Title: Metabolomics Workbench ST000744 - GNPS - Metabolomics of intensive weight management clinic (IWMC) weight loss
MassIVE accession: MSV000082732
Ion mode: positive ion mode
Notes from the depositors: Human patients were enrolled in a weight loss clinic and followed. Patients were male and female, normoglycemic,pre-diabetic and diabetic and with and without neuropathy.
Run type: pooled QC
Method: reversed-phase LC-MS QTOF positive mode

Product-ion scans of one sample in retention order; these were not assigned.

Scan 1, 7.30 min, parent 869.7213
strong, > 15 %: [811.6675, 869.7189]
weak, ≤ 15 %: [184.0735]

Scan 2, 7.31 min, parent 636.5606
strong, > 15 %: [337.2697, 338.2755, 339.2817, 340.2921, 601.5076, 619.5178]
weak, ≤ 15 %: [335.2547, 336.2599, 341.2930, 600.5084]

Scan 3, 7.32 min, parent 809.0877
strong, > 15 %: [184.0732, 624.5689, 625.5768, 626.5777, 749.5587, 750.5668]
weak, ≤ 15 %: [124.9996, 185.0754, 580.5373, 604.5372, 625.5050, 626.5184, 650.5845, 668.5666, 748.5499, 748.5745, 751.5244, 784.6069, 785.6495, 785.6881, 788.6273, 807.0460]

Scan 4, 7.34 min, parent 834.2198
strong, > 15 %: [184.0735, 650.5809, 651.5796, 774.5786, 775.5786, 834.2181]
weak, ≤ 15 %: [281.0515, 355.0695, 371.0988, 429.0906, 445.1131, 776.6229]

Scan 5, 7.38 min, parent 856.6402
strong, > 15 %: [798.6305, 856.6387]
weak, ≤ 15 %: [184.0729, 796.6398]

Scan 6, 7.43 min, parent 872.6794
strong, > 15 %: [814.6316]
weak, ≤ 15 %: [184.0732]

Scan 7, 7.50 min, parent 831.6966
strong, > 15 %: [184.0726, 773.6476, 831.6844]
weak, ≤ 15 %: [813.6765]

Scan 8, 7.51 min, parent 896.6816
strong, > 15 %: [713.5811, 837.5748, 838.6321]
weak, ≤ 15 %: [184.0743]

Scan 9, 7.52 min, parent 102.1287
strong, > 15 %: [60.0474, 60.0831, 102.1278]

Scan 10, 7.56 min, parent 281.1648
strong, > 15 %: [149.0232, 150.0267, 151.0283, 207.0905, 281.1654]
weak, ≤ 15 %: [121.0293, 122.0309, 205.0868, 206.0904]

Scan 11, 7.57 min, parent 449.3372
strong, > 15 %: [59.0626, 419.3062, 449.3376]
weak, ≤ 15 %: [162.9437, 262.2519, 410.3179, 419.8118, 419.8372, 420.3152]

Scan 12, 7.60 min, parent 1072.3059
strong, > 15 %: [355.0685, 371.1000, 1072.3029]
weak, ≤ 15 %: [221.0831, 223.0612, 266.9966, 281.0490, 295.0999, 297.0817, 341.0157, 415.0342, 429.0861, 445.1173, 503.1045, 519.1343, 577.1223, 664.4484, 799.1661, 815.2059, 1021.2383, 1037.2640]

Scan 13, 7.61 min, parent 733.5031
strong, > 15 %: [733.5120]
weak, ≤ 15 %: [71.0623, 184.0763, 185.0804, 339.2914, 342.3129, 592.5491, 665.5095]

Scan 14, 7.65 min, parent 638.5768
strong, > 15 %: [338.2751, 339.2834, 340.2918, 341.2965, 603.5240, 621.5370]
weak, ≤ 15 %: [337.2740]

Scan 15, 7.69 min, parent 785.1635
strong, > 15 %: [184.0740]
weak, ≤ 15 %: [124.9999, 185.0773, 643.6010, 644.5715, 726.5146, 767.6403]

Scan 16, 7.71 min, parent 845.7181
strong, > 15 %: [184.0744, 787.6697, 845.7188]

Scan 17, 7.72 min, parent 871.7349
strong, > 15 %: [813.6851, 871.7340]
weak, ≤ 15 %: [184.0737]

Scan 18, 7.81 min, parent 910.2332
strong, > 15 %: [851.6703, 852.6751, 910.2341]
weak, ≤ 15 %: [184.0722, 266.9995, 281.0527, 341.0164, 343.0149, 355.0694, 356.0713, 357.0684, 371.1013, 372.1010, 373.0963, 429.0875, 430.0877, 431.0843, 445.1190, 446.1214, 447.1184]

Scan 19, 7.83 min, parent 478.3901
strong, > 15 %: [88.1136, 478.3876]
weak, ≤ 15 %: [418.8292, 426.3111, 443.2584]

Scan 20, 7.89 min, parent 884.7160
strong, > 15 %: [824.6689, 826.6653, 884.7061]
weak, ≤ 15 %: [184.0738, 765.6181]

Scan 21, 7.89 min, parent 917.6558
strong, > 15 %: [776.5908, 835.6666]
weak, ≤ 15 %: [184.0719, 652.6000, 849.6888, 858.5704]

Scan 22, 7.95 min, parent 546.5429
strong, > 15 %: [151.0948, 546.5479]
weak, ≤ 15 %: [89.0627, 133.0859, 247.2041, 291.2352, 333.2989, 335.2472, 347.3094, 529.3766, 529.5181]

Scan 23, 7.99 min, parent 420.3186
strong, > 15 %: [162.9458, 411.3164, 420.3217]
weak, ≤ 15 %: [149.0269, 222.0221, 264.2638, 264.2752, 276.1570, 290.9218, 294.9947, 312.9973, 325.0285, 385.3424]

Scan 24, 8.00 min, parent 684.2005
strong, > 15 %: [341.0174, 429.0878, 684.2014]
weak, ≤ 15 %: [147.0655, 207.0324, 221.0832, 266.9998, 281.0496, 295.1030, 355.0700, 400.9837, 475.0038, 489.0546]

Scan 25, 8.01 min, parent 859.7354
strong, > 15 %: [801.6827, 859.7283]
weak, ≤ 15 %: [184.0736]

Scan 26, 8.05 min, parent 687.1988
strong, > 15 %: [687.2009]
weak, ≤ 15 %: [149.0244, 150.0286, 205.0837, 279.1554, 279.1762, 280.1598, 281.0650, 342.0236, 343.0213, 344.0158, 356.0772, 357.0737, 358.0724, 391.2790, 392.2868, 429.0796, 429.0983, 430.0745, 430.0981, 431.0858, 432.0906]

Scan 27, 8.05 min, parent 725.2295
strong, > 15 %: [643.5247]
weak, ≤ 15 %: [335.1240, 552.3356, 643.5917, 665.4350, 665.4667, 665.5096, 725.2266]

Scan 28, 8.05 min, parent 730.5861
strong, > 15 %: [730.5831]
weak, ≤ 15 %: [184.0730, 309.2655, 309.2804, 339.2931, 383.3267, 420.3158, 589.5386, 645.5442, 645.5593, 713.4694]

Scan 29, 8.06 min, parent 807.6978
strong, > 15 %: [184.0738, 624.5056, 624.5360, 624.6233, 643.5541, 748.4869, 748.5648, 748.6135]
weak, ≤ 15 %: [185.0767, 602.5604, 624.4888, 624.5823, 643.5214, 748.5266, 790.4928, 805.0334, 805.1235]

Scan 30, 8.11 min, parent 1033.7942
strong, > 15 %: [413.2641, 643.5209, 1033.8029]
weak, ≤ 15 %: [642.5784]

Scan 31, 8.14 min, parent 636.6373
strong, > 15 %: [264.2682, 600.5964, 601.5188, 618.6139]
weak, ≤ 15 %: [59.0640, 250.2433, 252.2666, 282.2664, 337.2641, 337.2881, 339.2871, 554.4670, 619.5151, 619.5350, 619.6252]

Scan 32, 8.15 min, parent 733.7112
strong, > 15 %: [71.0614, 184.0735, 313.2676, 548.3248, 616.1688, 733.7178]
weak, ≤ 15 %: [88.1072, 88.1174, 342.3061, 420.3115]

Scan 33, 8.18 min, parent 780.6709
strong, > 15 %: [721.4775, 780.6661]
weak, ≤ 15 %: [118.1210, 146.9817, 184.0683, 184.0807, 264.2698, 335.3348, 361.2698, 369.3545, 575.4902, 597.4835, 597.5064, 600.6113, 618.6047, 737.5496, 737.5964, 745.6214, 745.6392, 745.6971, 762.6390]

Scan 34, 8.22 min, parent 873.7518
strong, > 15 %: [815.6975, 873.7501]
weak, ≤ 15 %: [184.0731]

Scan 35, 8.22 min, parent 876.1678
strong, > 15 %: [184.0721, 817.7029, 876.1782]
weak, ≤ 15 %: [185.0749, 816.6362, 816.7067, 817.5901, 818.6580, 818.7043, 837.6773, 838.6787, 846.1597]

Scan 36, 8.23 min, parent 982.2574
strong, > 15 %: [982.2547]
weak, ≤ 15 %: [223.0604, 266.9971, 281.0489, 297.0824, 341.0170, 355.0696, 371.0989, 429.0848, 429.1142, 445.1190, 503.0989, 519.1418, 521.1236, 837.6826, 841.5849, 900.6769, 922.6646, 979.1403]

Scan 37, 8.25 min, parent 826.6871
strong, > 15 %: [184.0729, 778.6042, 815.6945, 816.7025]
weak, ≤ 15 %: [654.6150, 655.6092, 768.6019]

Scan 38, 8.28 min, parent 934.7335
strong, > 15 %: [656.5883, 876.6852, 934.7260]
weak, ≤ 15 %: [184.0746, 816.6981, 900.6902]

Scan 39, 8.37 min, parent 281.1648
strong, > 15 %: [149.0234, 150.0268, 151.0285, 207.0916, 281.1632]
weak, ≤ 15 %: [121.0270, 122.0315, 123.0322, 205.0865, 206.0877]

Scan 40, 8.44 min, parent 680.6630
strong, > 15 %: [607.3882, 663.4527, 680.6660]
weak, ≤ 15 %: [59.0628, 439.1998, 495.2660, 551.3259, 575.5044, 604.6074]

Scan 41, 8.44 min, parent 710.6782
strong, > 15 %: [88.1132, 89.1157, 604.5963, 605.6099, 622.6137, 623.5976, 623.6232]
weak, ≤ 15 %: [59.0611, 264.2655, 265.2666, 587.6105, 604.6410, 644.5948, 666.5607, 692.6636, 708.4724]

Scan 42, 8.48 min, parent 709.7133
strong, > 15 %: [88.1136, 709.7147]
weak, ≤ 15 %: [59.0633, 236.2383, 264.2720, 586.6100, 604.6076, 622.6131, 636.6432, 669.2515]

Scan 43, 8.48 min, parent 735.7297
strong, > 15 %: [88.1132, 735.7315]
weak, ≤ 15 %: [59.0636, 184.0728, 264.2642, 282.2754, 612.6185, 630.6179, 648.6213, 733.3558]

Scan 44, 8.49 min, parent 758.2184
strong, > 15 %: [281.0509, 503.1075, 758.2200]
weak, ≤ 15 %: [147.0652, 184.0733, 207.0316, 221.0840, 266.9988, 295.1025, 326.9666, 341.0191, 355.0684, 415.0371, 429.0894, 741.1956]

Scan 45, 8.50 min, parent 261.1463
strong, > 15 %: [98.9760, 99.9775, 159.0013, 159.0352]
weak, ≤ 15 %: [140.0063, 141.0017, 226.0956]

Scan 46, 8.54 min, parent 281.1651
strong, > 15 %: [149.0229, 150.0265, 151.0279, 207.0910, 281.1644]
weak, ≤ 15 %: [121.0293, 123.0331, 205.0841, 206.0883]

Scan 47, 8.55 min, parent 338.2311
strong, > 15 %: [59.0628, 60.0826]
weak, ≤ 15 %: [60.0650, 88.1096, 149.0231, 201.0518, 256.2513, 278.9030, 279.1476, 279.1575, 321.3313]

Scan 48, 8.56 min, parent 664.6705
strong, > 15 %: [608.3918, 646.6392, 664.6697]
weak, ≤ 15 %: [59.0626, 278.2856, 279.2924, 280.2857, 370.3553, 383.1399, 439.2087, 440.1988, 440.2190, 495.2664, 496.2685, 551.3260, 552.3328, 606.6290, 607.3912, 628.6254, 629.5522, 647.5493, 662.3776]

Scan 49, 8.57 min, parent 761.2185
strong, > 15 %: [184.0721, 761.2142]
weak, ≤ 15 %: [185.0723, 221.0834, 281.0468, 282.0594, 283.0438, 284.0510, 342.0244, 343.0140, 355.0786, 356.0751, 357.0707, 418.0460, 429.0938, 431.0871, 432.0697, 504.1004, 506.0760, 506.1086, 620.6055, 701.5403]

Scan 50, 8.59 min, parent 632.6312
strong, > 15 %: [614.6190, 632.6316]
weak, ≤ 15 %: [262.2481, 263.2547, 266.2834, 268.2957, 284.2968, 366.3745]

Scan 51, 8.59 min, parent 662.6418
strong, > 15 %: [278.2831, 644.6341, 662.6382]
weak, ≤ 15 %: [296.2916, 626.6199]

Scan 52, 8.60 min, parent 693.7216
strong, > 15 %: [88.1126, 302.1400, 413.2642, 414.2766, 415.2700, 658.5896, 693.7206]
weak, ≤ 15 %: [301.1380, 303.1540, 337.2742, 338.2789, 369.3492, 395.3417, 396.3596, 414.2572, 579.5422, 606.6111, 630.6326, 657.6479, 675.6393, 675.6794, 676.5749]

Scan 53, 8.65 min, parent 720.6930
strong, > 15 %: [579.5389, 720.6966]
weak, ≤ 15 %: [59.0620, 88.1117, 184.0714, 313.1546, 369.3416, 369.3517, 369.3663, 619.5995, 619.6224, 644.6223, 660.6014, 662.6581, 685.4203, 685.4536, 703.4732, 703.5864]

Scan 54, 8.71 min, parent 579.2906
strong, > 15 %: [301.1404, 579.2913]

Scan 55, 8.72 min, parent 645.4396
strong, > 15 %: [645.4448]
weak, ≤ 15 %: [264.2668, 345.1715, 369.3552, 383.2135, 439.2685, 589.3712, 627.6109, 627.6373]

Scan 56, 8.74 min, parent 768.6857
strong, > 15 %: [467.3719, 495.3993, 579.5273, 768.6754]
weak, ≤ 15 %: [88.1127, 155.1064, 184.0721, 184.0896, 308.3018, 310.3104, 341.3033, 361.2673, 579.5707, 627.5096, 627.5407, 664.5912, 737.8056]

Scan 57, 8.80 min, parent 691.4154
strong, > 15 %: [301.1395, 413.2650, 691.4163]

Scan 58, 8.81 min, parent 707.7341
strong, > 15 %: [707.7364]
weak, ≤ 15 %: [59.0616, 88.1133, 317.1055, 317.1223, 317.1981, 367.3318, 369.3607, 409.3725, 410.3546, 410.3754, 429.2451, 524.4652, 620.6188, 620.6559, 630.5491, 667.2362, 672.6121, 672.6293, 689.6881, 690.6956, 690.7364]

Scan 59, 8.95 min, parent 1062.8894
strong, > 15 %: [672.6238, 1062.8955]
weak, ≤ 15 %: [310.3088, 413.2631, 666.5897, 1045.8527]

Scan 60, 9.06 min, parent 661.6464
strong, > 15 %: [626.6123, 661.6495]
weak, ≤ 15 %: [301.1395, 346.3388, 360.3522, 643.6358]

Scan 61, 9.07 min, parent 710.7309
strong, > 15 %: [59.0631, 88.1126, 411.3452, 437.3625, 439.3796, 465.3963, 493.4249, 521.4534]
weak, ≤ 15 %: [411.3795, 430.3766, 453.4030, 467.4068, 623.6505, 623.6738, 647.6511, 652.6544, 665.6436, 675.5303, 675.6008, 675.6301, 693.5807, 693.6140]

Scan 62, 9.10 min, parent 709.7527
strong, > 15 %: [88.1125, 709.7550]
weak, ≤ 15 %: [264.2708, 268.2873, 401.3781, 409.3575, 410.3533, 410.3811, 429.3737, 431.2354, 614.6277, 622.6423, 646.6221, 646.6531, 647.6418, 664.6592, 664.6884, 674.6166, 674.6403, 692.4680, 692.5255, 692.6510]

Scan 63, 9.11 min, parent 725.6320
strong, > 15 %: [725.6395]
weak, ≤ 15 %: [59.0621, 88.1174, 102.1264, 335.1116, 335.1291, 413.2637, 413.2771, 429.3719, 497.2601, 542.4872, 624.6443, 627.5579, 652.6586, 664.4319, 665.4297, 665.4540, 666.4761, 666.5218, 708.6495]
